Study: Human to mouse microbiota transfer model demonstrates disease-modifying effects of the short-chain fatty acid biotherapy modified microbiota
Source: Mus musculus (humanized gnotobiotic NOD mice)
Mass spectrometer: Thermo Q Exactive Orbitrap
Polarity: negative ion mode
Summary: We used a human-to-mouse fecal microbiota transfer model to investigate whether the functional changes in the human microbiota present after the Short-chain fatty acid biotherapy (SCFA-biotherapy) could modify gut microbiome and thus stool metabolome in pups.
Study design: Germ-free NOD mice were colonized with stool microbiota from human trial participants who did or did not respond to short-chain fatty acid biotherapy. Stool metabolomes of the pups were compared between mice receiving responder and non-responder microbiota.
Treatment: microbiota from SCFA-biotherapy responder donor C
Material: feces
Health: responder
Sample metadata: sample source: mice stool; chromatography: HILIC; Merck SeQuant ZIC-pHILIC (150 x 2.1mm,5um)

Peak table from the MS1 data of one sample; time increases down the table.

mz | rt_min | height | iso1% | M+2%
257.1031 | 6.05 | 2.4e5 | - | -
154.0508 | 6.05 | 2.2e5 | - | -
227.1383 | 6.05 | 2.2e5 | - | -
270.0700 | 6.06 | 1.8e6 | - | -
247.1188 | 6.06 | 9.8e5 | - | -
362.1242 | 6.06 | 3.0e5 | - | -
285.1340 | 6.06 | 2.5e5 | - | -
377.2179 | 6.06 | 2.5e5 | - | -
258.0851 | 6.08 | 8.1e5 | - | -
191.0563 | 6.08 | 2.4e5 | - | -
292.1184 | 6.08 | 2.4e5 | - | -
267.1233 | 6.08 | 2.1e5 | - | -
144.0453 | 6.09 | 6.2e5 | - | -
343.1026 | 6.09 | 3.6e5 | - | -
268.0332 | 6.11 | 5.4e5 | - | -
211.0721 | 6.11 | 2.5e5 | - | -
380.0983 | 6.11 | 2.4e5 | - | -
135.0086 | 6.11 | 2.2e5 | - | -
238.0438 | 6.13 | 2.1e5 | - | -
231.1347 | 6.14 | 4.5e5 | - | -
153.0192 | 6.14 | 3.5e5 | - | -
121.0582 | 6.16 | 2.9e5 | - | -
278.0673 | 6.17 | 2.4e5 | - | -
327.1076 | 6.17 | 2.1e5 | - | -
253.0506 | 6.19 | 8.0e5 | 21 | -
272.0772 | 6.19 | 2.6e5 | - | -
233.0929 | 6.22 | 3.1e5 | - | -
307.0839 | 6.22 | 2.5e5 | - | -
242.0664 | 6.23 | 5.1e5 | - | -
194.0489 | 6.28 | 8.0e5 | - | -
144.0665 | 6.40 | 2.1e5 | - | -
100.9855 | 6.43 | 2.4e6 | - | -
282.1381 | 6.49 | 1.6e6 | - | -
87.0450 | 6.54 | 2.3e6 | - | -
144.9753 | 6.54 | 1.1e6 | - | -
290.1361 | 6.54 | 9.4e5 | - | -
282.6398 | 6.54 | 6.3e5 | - | -
188.0926 | 6.54 | 2.9e5 | - | -
290.6373 | 6.61 | 4.0e5 | - | -
87.0450 | 6.63 | 2.5e6 | - | -
